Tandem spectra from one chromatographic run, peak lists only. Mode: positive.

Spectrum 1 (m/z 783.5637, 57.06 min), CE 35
(766.516) 100 / (517.486) 92 / (379.454) 91 / (658.580) 77 / (540.569) 59 / (750.232) 51 / (749.227) 48 / (507.956) 47 / (740.402) 42 / (275.074) 41 / (761.440) 37 / (747.726) 35 / (765.352) 23 / (692.727) 22 / (527.446) 22 / (768.188) 20 / (639.398) 20 / (360.223) 19

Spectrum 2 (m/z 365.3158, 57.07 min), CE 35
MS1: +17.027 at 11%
(348.323) 100 / (330.405) 9 / (347.253) 7 / (259.243) 4 / (320.349) 2 / (249.093) 1

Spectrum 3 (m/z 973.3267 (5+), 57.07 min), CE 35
(1087.783) 100 / (934.980) 80 / (1168.396) 59 / (1989.232) 54 / (1140.270) 49 / (952.306) 45 / (1059.036) 41 / (1928.267) 33 / (1933.102) 29 / (1940.616) 29 / (1923.947) 24 / (912.456) 16 / (1946.471) 16 / (1132.926) 10 / (1992.511) 9 / (1449.744) 9 / (1916.929) 9 / (1893.642) 8

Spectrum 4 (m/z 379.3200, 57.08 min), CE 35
(361.338) 100 / (344.328) 2

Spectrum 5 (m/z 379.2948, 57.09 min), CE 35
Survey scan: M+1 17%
(361.340) 100 / (362.295) 52 / (345.395) 1

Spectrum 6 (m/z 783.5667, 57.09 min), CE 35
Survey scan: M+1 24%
(751.360) 100 / (765.816) 39 / (744.895) 32 / (647.143) 30 / (621.226) 26 / (695.121) 24 / (717.584) 21 / (747.535) 15 / (756.062) 13 / (627.270) 12 / (649.228) 8 / (685.424) 7 / (226.923) 7 / (665.847) 6 / (705.234) 6 / (712.124) 5 / (570.489) 5 / (487.237) 4

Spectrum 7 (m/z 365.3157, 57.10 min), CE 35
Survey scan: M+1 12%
(348.412) 100 / (330.334) 10 / (347.245) 7 / (259.187) 5 / (276.338) 1 / (231.093) 1 / (320.380) 1

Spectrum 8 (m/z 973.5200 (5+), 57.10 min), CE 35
(1966.865) 100 / (1996.021) 81 / (1992.085) 77 / (1087.609) 56 / (1973.679) 48 / (1140.343) 34 / (1849.839) 32 / (1989.550) 29 / (934.746) 27 / (1168.381) 26 / (1941.439) 25 / (1998.028) 21 / (1926.280) 21 / (1911.812) 20 / (1971.308) 20 / (1864.658) 16 / (1991.321) 16 / (952.299) 16

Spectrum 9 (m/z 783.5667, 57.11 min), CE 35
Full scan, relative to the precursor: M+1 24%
(728.125) 100 / (573.950) 40 / (587.523) 36 / (638.853) 30 / (527.574) 14

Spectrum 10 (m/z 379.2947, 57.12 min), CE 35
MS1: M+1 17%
(361.363) 100 / (362.348) 94 / (344.402) 2

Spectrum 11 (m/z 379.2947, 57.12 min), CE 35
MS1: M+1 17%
(363.302) 100 / (362.352) 24 / (361.363) 7 / (364.363) 1 / (345.426) 1

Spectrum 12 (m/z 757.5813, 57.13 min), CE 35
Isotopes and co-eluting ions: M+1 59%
(730.109) 100 / (686.360) 45 / (379.340) 35 / (697.224) 22 / (721.017) 21 / (560.114) 18 / (739.362) 16 / (665.911) 14 / (506.164) 14 / (738.416) 13 / (670.817) 10 / (557.387) 9 / (441.313) 7

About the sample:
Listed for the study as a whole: food metagenome, blank sample
Mass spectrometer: LTQ-FT (Thermo Fisher Scientific)
Sample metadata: organism: food metagenome; food: Bread
Data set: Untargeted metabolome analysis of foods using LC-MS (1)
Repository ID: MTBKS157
